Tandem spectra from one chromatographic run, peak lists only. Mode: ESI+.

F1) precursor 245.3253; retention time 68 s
120.093 999
120.964 91
123.084 104
155.041 598
175.144 58
185.178 61
186.158 216
192.928 93
194.025 157
196.995 181
199.053 60
199.982 171
202.985 123
206.932 130
207.968 56
209.009 89
215.056 95
217.035 950
224.970 567
226.164 115
227.084 764
228.047 97

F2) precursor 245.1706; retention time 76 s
120.091 849
123.053 140
130.860 105
141.012 97
142.115 129
152.991 122
154.994 267
172.038 300
179.022 104
190.084 129
198.992 105
200.230 184
203.028 109
208.125 128
215.051 115
217.024 999
217.163 148
222.928 114
225.008 255
226.052 228
227.016 680
242.887 420

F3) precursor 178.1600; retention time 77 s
140.183 62
148.990 98
157.927 86
158.903 999
159.971 96
161.865 49
164.116 53

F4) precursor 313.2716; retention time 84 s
109.120 938
111.108 999
117.047 633
123.109 494
133.154 444
179.991 474
182.928 518
212.945 460
219.107 589
237.180 579
239.022 468
252.936 410
257.304 766
263.991 639
265.960 608
280.022 634
293.079 445
293.947 797
295.090 586
295.998 523
306.086 598
310.669 512

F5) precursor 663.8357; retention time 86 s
495.215 232
496.231 100
496.405 32
497.239 42
525.970 32
551.293 999
552.206 248
552.396 78
553.278 74
598.209 37
607.325 868
607.963 94
608.359 275
609.345 35
616.048 38
616.835 37
617.736 32
626.754 47
627.690 34
628.099 36
644.426 42
645.827 44

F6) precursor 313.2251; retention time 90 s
117.040 323
123.101 482
137.022 427
137.183 378
145.119 331
151.063 452
163.095 350
191.089 423
219.191 723
226.116 436
226.991 319
251.120 387
257.149 999
266.065 276
267.080 349
268.114 413
268.921 345
289.148 269
294.189 307
296.130 284
296.888 396
299.890 332

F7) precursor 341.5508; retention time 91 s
109.027 422
123.106 231
171.085 249
183.116 297
215.960 247
249.178 239
260.959 341
266.948 249
278.816 336
282.286 209
285.036 229
285.290 244
295.195 274
296.065 249
298.105 378
303.929 285
305.018 475
322.151 999
323.130 981
324.093 852
325.130 838
337.280 225

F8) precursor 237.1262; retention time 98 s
107.116 51
109.115 37
131.064 190
151.020 43
161.053 47
165.074 983
173.129 477
176.931 426
179.083 124
189.053 55
195.028 999
199.147 55
200.990 88
201.996 42
204.991 36
207.010 683
209.084 89
213.803 60
216.946 235
217.253 59
218.086 103
219.089 580

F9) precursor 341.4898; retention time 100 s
176.053 358
198.053 306
201.178 239
220.946 332
238.960 233
265.334 292
269.959 271
281.897 270
282.122 232
285.326 373
295.022 251
295.981 491
305.047 409
305.940 232
318.916 241
321.990 696
322.298 825
323.086 843
323.768 364
324.059 999
325.673 446
328.973 414

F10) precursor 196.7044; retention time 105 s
132.115 35
136.021 85
140.147 71
165.085 112
176.147 138
176.995 999
177.961 130
179.076 149

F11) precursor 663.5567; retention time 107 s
400.135 34
426.706 30
495.255 285
496.271 157
536.969 27
551.255 782
551.439 88
552.272 524
553.102 35
553.284 53
572.210 34
599.897 69
607.324 999
608.324 285
608.545 29
615.963 32
616.877 70
617.854 79
627.062 56
644.809 45
647.753 32
651.139 39

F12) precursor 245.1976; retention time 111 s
120.079 390
131.078 91
132.053 43
149.036 78
155.051 350
167.042 999
172.202 58
185.095 477
187.196 126
191.147 41
193.959 41
208.052 64
214.147 117
215.122 103
217.052 454
217.189 49
222.959 54
225.845 97
226.956 116
227.865 62
228.746 50
229.246 42

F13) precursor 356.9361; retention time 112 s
109.107 229
133.011 798
145.033 575
163.058 367
177.120 198
189.035 320
243.178 286
247.185 175
251.053 186
263.161 270
265.216 247
281.103 305
297.206 171
313.160 197
316.222 305
334.293 192
336.116 174
337.195 716
338.059 266
339.263 999
340.108 441
345.678 178

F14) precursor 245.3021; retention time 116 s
115.991 109
120.034 974
130.160 155
135.115 104
155.057 509
155.197 112
167.074 392
173.014 79
183.991 119
185.082 695
199.022 80
200.217 80
201.021 136
203.056 67
212.102 200
215.136 103
217.042 999
222.960 111
225.009 206
226.007 134
226.218 70
227.010 256

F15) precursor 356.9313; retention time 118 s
133.034 851
145.015 999
171.027 493
177.132 394
189.120 378
207.101 323
239.013 399
251.137 408
296.331 347
303.056 335
313.078 496
329.742 388
331.709 324
333.721 553
334.888 326
335.949 344
337.021 560
337.986 466
338.943 643
339.217 334
340.256 547
353.667 355

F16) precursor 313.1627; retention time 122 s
109.127 999
115.076 354
121.102 350
123.099 479
129.084 294
135.143 547
145.060 383
196.779 440
207.069 343
237.257 555
253.956 680
265.810 332
265.997 379
269.152 481
280.991 530
281.965 554
293.160 544
294.242 720
294.958 570
295.147 342
295.816 303
296.160 922

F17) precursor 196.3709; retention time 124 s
107.051 52
110.020 88
128.028 425
135.053 165
137.074 25
141.085 203
146.991 264
149.022 129
161.053 173
168.085 281
172.897 221
175.928 383
176.929 999
177.104 401
178.914 704
179.111 326

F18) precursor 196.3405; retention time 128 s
126.022 114
135.053 96
137.085 109
141.022 429
147.897 221
151.116 240
155.084 231
160.980 327
165.021 94
174.959 261
177.063 999
177.893 532
179.031 520

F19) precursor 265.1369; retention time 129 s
113.083 152
114.101 638
131.121 609
205.102 300
206.046 999
207.025 21
223.082 339
229.011 28
241.850 26
245.198 105
246.098 66
247.145 253
248.100 34

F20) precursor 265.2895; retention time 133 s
113.137 189
114.121 616
115.144 24
131.111 473
205.099 507
206.065 999
207.037 104
214.022 23
223.067 360
224.125 49
243.020 31
245.175 62
245.989 39
247.083 222
249.304 24

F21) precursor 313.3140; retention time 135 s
109.120 787
117.070 628
123.005 735
137.135 470
139.112 297
150.903 312
151.110 440
163.065 323
165.097 264
192.053 316
219.094 548
237.294 371
238.997 317
239.244 296
252.009 299
257.212 951
265.939 417
280.133 463
281.169 437
289.303 287
292.963 352
295.077 999

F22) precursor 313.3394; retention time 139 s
101.041 564
107.053 468
109.149 411
123.069 587
133.106 343
137.116 472
213.053 327
219.112 244
237.095 464
239.119 349
257.123 289
258.303 404
265.772 302
271.180 268
277.031 592
289.241 268
293.244 260
293.811 247
294.062 999
295.100 985
296.051 398
296.261 615

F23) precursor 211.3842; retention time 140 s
109.074 231
124.048 342
132.022 205
134.928 195
140.084 100
153.053 254
154.995 236
155.153 117
164.866 110
181.123 999
181.959 114
191.019 262
191.974 505
192.824 195
193.116 226
193.866 165
194.803 193
198.217 181

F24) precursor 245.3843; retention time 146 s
120.059 999
121.077 132
144.991 63
149.004 84
167.019 205
172.021 137
183.022 60
185.127 250
186.203 163
187.226 117
189.162 208
197.009 155
199.991 50
202.959 113
217.114 564
217.990 73
224.835 125
225.116 157
225.974 122
227.116 159
228.108 364
230.053 55

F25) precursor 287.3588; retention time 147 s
117.081 151
145.990 196
159.022 250
163.084 176
185.990 204
187.022 212
191.053 370
197.209 166
206.086 164
211.022 179
212.977 293
233.241 171
237.897 163
240.022 236
241.116 445
256.054 270
257.977 449
265.839 156
268.055 999
268.922 677
269.133 208
270.026 192

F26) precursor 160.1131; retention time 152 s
114.949 865
139.926 120
141.995 999
158.022 139

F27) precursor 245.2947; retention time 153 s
109.052 46
120.031 727
135.086 74
154.022 47
155.088 149
163.022 37
164.914 38
177.022 40
183.065 44
186.164 216
187.150 36
194.022 60
200.088 52
201.101 217
209.116 53
215.070 370
216.070 179
217.051 999
222.990 44
225.033 256
225.842 111
227.070 40

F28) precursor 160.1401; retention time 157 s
107.900 40
139.957 58
141.973 999

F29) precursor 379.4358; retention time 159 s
183.127 416
187.072 452
195.093 328
227.053 250
229.898 297
241.178 329
253.118 431
291.804 230
294.966 327
309.156 325
327.116 248
334.008 355
334.203 315
343.988 242
355.119 279
357.241 252
357.735 492
360.104 639
360.821 317
361.273 323
362.055 999
363.091 562

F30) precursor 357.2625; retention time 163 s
133.101 999
145.032 285
177.002 142
178.028 92
189.064 113
195.074 181
207.011 94
251.156 202
266.115 106
269.210 150
276.087 103
282.981 90
283.168 184
295.042 118
313.069 288
327.678 99
328.063 96
329.292 94
338.218 294
339.136 181
340.139 88
341.094 252

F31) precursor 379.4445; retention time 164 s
160.011 375
195.053 252
234.898 266
251.022 240
295.255 719
301.198 249
317.016 299
317.997 374
320.085 226
324.022 253
334.034 999
335.130 253
338.978 299
345.897 374
357.831 294
359.995 299
360.170 234
361.007 636
362.338 270
363.026 293
372.785 464
374.709 259

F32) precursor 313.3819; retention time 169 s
101.074 370
109.081 472
117.068 149
125.007 263
133.075 999
145.088 608
151.119 483
163.104 340
177.014 156
207.085 336
220.148 244
224.273 167
236.022 226
249.955 233
255.959 214
257.036 188
257.278 370
269.877 190
276.902 175
292.210 146
295.101 177
296.138 281

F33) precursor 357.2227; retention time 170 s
133.058 999
134.074 344
144.999 791
189.083 275
195.045 404
207.011 376
241.047 206
247.112 132
265.137 267
269.108 160
282.861 173
283.149 229
295.142 430
310.323 137
313.108 213
314.301 135
329.048 228
334.307 137
337.261 432
338.024 171
339.118 515
340.135 278

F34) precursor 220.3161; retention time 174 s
109.084 29
135.114 35
159.102 28
161.060 605
162.022 73
176.946 31
178.093 131
191.084 45
193.082 27
199.929 27
201.082 147
202.063 999
202.923 106

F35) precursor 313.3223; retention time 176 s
109.122 173
123.084 133
133.126 218
145.026 999
146.080 148
176.951 771
178.120 104
179.054 103
187.993 572
192.061 144
206.959 233
219.198 104
237.884 123
239.200 281
251.026 122
257.238 130
269.024 184
284.862 144
293.930 220
295.027 172
296.071 188
305.381 148

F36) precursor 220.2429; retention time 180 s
103.043 48
113.991 21
132.084 20
149.118 111
151.049 37
159.052 178
160.048 60
161.033 512
162.116 45
163.097 82
174.138 47
176.863 22
177.061 20
182.053 44
185.014 108
190.147 23
191.138 60
200.002 59
200.989 51
201.173 80
202.048 999
203.104 186

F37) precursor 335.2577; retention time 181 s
188.960 175
192.928 133
208.022 154
216.198 129
221.897 190
240.120 140
251.959 232
264.078 146
270.810 122
288.148 224
290.043 187
291.214 132
305.075 235
313.786 188
314.031 189
314.946 188
315.128 270
316.019 465
317.055 999
321.091 188
329.058 160
332.717 205

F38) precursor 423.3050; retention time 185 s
177.933 293
262.126 299
273.156 291
273.320 285
310.177 391
333.304 263
335.117 271
347.965 347
349.991 343
363.108 290
363.834 330
379.104 262
380.147 259
384.459 268
390.942 307
393.747 352
395.866 256
404.131 999
404.998 357
405.269 413
405.920 421
406.143 317

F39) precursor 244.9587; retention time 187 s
115.960 72
120.085 999
135.073 74
154.022 78
159.064 280
169.053 69
172.134 132
189.022 220
195.209 113
197.050 235
200.097 225
201.133 100
202.086 124
211.960 79
216.028 128
216.997 417
217.192 274
225.123 103
226.209 182
227.084 185
227.885 105
241.958 88

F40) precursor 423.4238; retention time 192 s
245.912 210
246.103 183
301.804 206
323.229 246
325.948 190
327.741 195
362.111 323
376.084 274
377.979 308
379.068 328
380.872 187
384.147 204
385.967 282
394.926 375
402.230 223
404.078 847
405.143 999
406.110 398
407.063 322
414.838 253
415.897 249
418.770 268

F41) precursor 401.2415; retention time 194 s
133.067 999
145.100 414
177.033 240
189.038 329
195.042 210
207.036 345
215.027 122
233.092 113
239.084 162
251.099 487
295.138 349
313.078 555
313.247 138
325.051 97
357.127 281
358.053 106
361.026 98
381.123 121
381.950 259
382.155 97
382.908 114
384.083 200

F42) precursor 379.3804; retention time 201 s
155.053 304
228.970 220
248.120 575
262.272 199
267.158 221
268.019 999
272.976 251
291.928 206
311.711 293
319.028 214
320.978 219
329.899 218
333.993 211
334.970 599
337.076 343
342.235 286
342.944 280
360.076 956
360.862 427
361.118 594
362.208 240
363.322 208

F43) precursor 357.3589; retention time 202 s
133.092 999
134.070 50
145.089 474
151.130 54
163.027 155
177.060 138
189.039 224
195.023 153
207.066 271
213.111 46
215.074 125
251.053 353
252.080 48
269.131 171
295.112 168
313.078 244
337.273 81
338.167 43
339.022 74
339.234 91
340.027 43
345.879 36

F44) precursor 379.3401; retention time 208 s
193.987 928
195.096 427
203.053 938
217.005 498
267.993 429
270.116 467
273.022 477
287.897 759
291.001 539
304.179 423
313.059 792
321.241 420
330.184 452
332.922 658
333.152 659
334.025 865
349.026 438
358.391 524
359.897 727
360.166 497
361.036 999
362.006 940

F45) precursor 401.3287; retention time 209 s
133.077 999
134.137 65
145.080 727
151.054 78
163.025 208
171.081 129
177.076 348
189.063 342
195.077 467
207.107 469
215.073 289
221.025 67
239.086 197
251.104 655
252.086 106
269.125 57
295.115 360
313.125 564
339.131 160
357.162 466
383.123 274
384.194 56

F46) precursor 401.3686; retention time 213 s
119.039 49
133.075 999
145.070 627
151.105 51
163.118 113
171.087 113
177.086 376
189.050 319
195.089 369
207.067 297
215.010 266
221.053 89
239.043 147
251.105 465
252.124 87
295.091 410
313.108 714
314.145 98
339.218 162
357.153 515
367.064 46
383.139 148

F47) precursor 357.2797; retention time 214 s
101.076 77
133.071 999
145.046 654
146.056 51
151.062 142
163.098 168
171.039 101
177.088 236
189.026 293
195.080 307
207.028 259
208.146 42
215.091 69
239.067 41
251.088 321
252.183 57
269.103 141
295.076 52
313.167 244
337.165 63
338.145 70
339.186 96

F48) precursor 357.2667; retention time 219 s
101.067 60
119.113 59
133.057 999
134.008 76
145.100 640
146.033 47
151.051 136
163.078 90
171.140 107
177.036 199
189.015 270
195.119 220
196.115 45
207.071 211
215.070 51
251.078 533
252.043 62
269.104 201
295.145 137
296.113 54
313.082 250
339.088 102

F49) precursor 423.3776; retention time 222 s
146.051 204
224.052 95
261.053 304
274.084 104
293.010 300
315.040 112
317.080 152
322.022 119
335.147 96
347.865 144
368.432 188
377.057 321
379.113 999
387.834 96
390.909 139
395.084 311
404.126 181
404.330 102
404.713 225
405.121 166
405.744 281
406.162 241

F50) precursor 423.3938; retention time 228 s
184.928 133
196.856 154
235.053 108
290.928 214
291.155 164
295.022 156
303.147 193
341.919 787
361.204 369
378.928 123
379.185 999
379.353 393
380.101 570
381.271 247
387.212 135
387.990 303
393.022 157
395.022 137
404.175 583
405.140 350
405.972 569
407.116 222

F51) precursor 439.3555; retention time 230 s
186.022 142
194.008 181
252.957 141
262.993 316
306.999 502
340.302 253
351.107 574
352.036 204
365.096 162
379.187 699
380.165 286
382.055 169
392.275 207
393.068 161
395.079 999
396.130 445
397.052 387
403.014 166
405.096 161
406.042 154
420.999 216
437.150 295

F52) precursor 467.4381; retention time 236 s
249.038 113
296.992 394
305.178 262
317.116 121
318.272 102
335.177 102
339.053 147
373.022 145
377.147 195
379.189 377
399.118 66
405.302 178
422.055 263
422.933 220
423.196 999
424.147 223
427.370 122
436.991 69
439.713 98
448.996 237
449.298 179
450.209 96

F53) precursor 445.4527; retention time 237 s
133.068 999
145.055 614
171.027 131
175.038 60
177.085 651
188.993 575
189.986 71
195.081 149
207.070 198
215.126 304
221.023 175
239.070 385
251.103 440
295.082 402
313.182 64
339.150 257
357.148 946
358.179 73
383.207 290
401.185 666
402.175 105
427.234 264

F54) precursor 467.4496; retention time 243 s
228.052 40
283.020 32
283.214 49
305.178 44
335.209 45
336.991 88
351.964 55
362.272 67
368.181 46
372.991 123
379.054 42
383.834 76
405.129 52
406.991 203
419.990 83
423.229 999
424.237 251
424.898 194
431.272 95
448.154 40
449.206 162
450.022 61

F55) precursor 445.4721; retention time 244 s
133.092 999
145.054 595
163.013 90
177.075 555
188.873 164
189.091 186
195.058 342
207.111 232
215.092 489
221.099 165
222.079 88
239.112 455
240.116 132
251.119 386
283.119 85
295.126 414
339.098 357
357.133 464
383.081 144
401.153 674
401.290 127
427.148 221

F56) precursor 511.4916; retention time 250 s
217.018 93
261.084 318
287.990 152
331.022 110
335.116 117
349.303 101
361.279 408
377.147 172
379.258 258
392.460 283
400.053 232
405.096 122
423.143 118
424.299 552
431.178 152
449.262 187
451.834 308
467.196 999
468.247 215
482.271 98
492.169 178
493.229 614

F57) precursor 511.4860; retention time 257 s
258.053 78
274.115 119
306.085 104
317.042 230
361.165 98
379.070 98
380.116 109
405.148 323
407.397 116
423.055 120
423.208 81
423.497 67
429.928 94
431.960 104
449.190 95
449.834 134
450.923 165
451.870 522
467.114 999
468.232 216
492.128 163
493.049 261

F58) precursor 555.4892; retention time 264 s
175.082 51
199.022 145
228.959 144
257.053 177
301.272 174
361.115 119
362.177 39
377.174 44
379.065 82
406.084 227
449.053 41
493.209 363
494.330 36
510.620 163
511.270 999
512.242 63
513.215 482
513.960 113
537.272 184

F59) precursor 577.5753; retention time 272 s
171.099 310
177.090 583
195.113 259
215.018 518
218.872 223
220.937 758
239.153 856
251.101 253
265.007 221
282.711 307
283.062 397
295.090 266
309.148 383
371.073 209
401.155 367
427.194 373
445.197 328
471.143 263
489.006 229
489.280 999
533.215 969
559.198 675

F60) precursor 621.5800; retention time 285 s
177.013 312
189.055 298
195.155 288
215.043 311
221.037 681
239.202 764
276.994 247
283.126 859
283.837 392
295.155 447
311.158 316
339.100 427
383.120 820
427.268 405
445.208 300
471.169 527
489.109 406
533.175 837
534.147 230
577.217 999
578.194 250
587.236 325

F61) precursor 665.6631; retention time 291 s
215.093 196
221.012 218
230.968 206
239.060 384
283.163 473
327.136 255
339.150 190
382.976 341
383.189 312
427.230 252
471.255 313
472.174 158
473.264 197
489.280 239
515.151 239
533.241 177
551.228 157
559.145 163
559.346 223
577.241 999
603.113 226
621.239 536

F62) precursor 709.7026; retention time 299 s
215.041 194
251.208 153
259.060 251
265.109 256
283.120 452
309.259 201
327.140 761
339.240 491
371.228 417
427.195 243
457.053 151
471.238 403
526.928 158
549.928 162
559.265 150
603.307 330
604.919 192
620.932 340
621.285 585
648.941 164
662.016 152
665.255 999

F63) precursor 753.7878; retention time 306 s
221.018 166
239.103 525
265.120 184
283.159 410
327.087 342
339.139 198
415.199 307
427.183 258
439.113 188
471.289 163
489.157 188
515.239 257
585.093 182
595.460 223
661.054 164
665.286 577
709.305 999
716.033 268
717.099 274
735.992 163
736.489 171
737.177 188

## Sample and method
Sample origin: Fungi
Acquired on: amaZon X
Preparation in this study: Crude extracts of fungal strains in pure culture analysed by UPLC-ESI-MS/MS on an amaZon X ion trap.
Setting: root endosphere isolate
Method: UPLC-ESI-MS/MS, amaZon X
Material: crude extract of pure fungal culture
Dataset: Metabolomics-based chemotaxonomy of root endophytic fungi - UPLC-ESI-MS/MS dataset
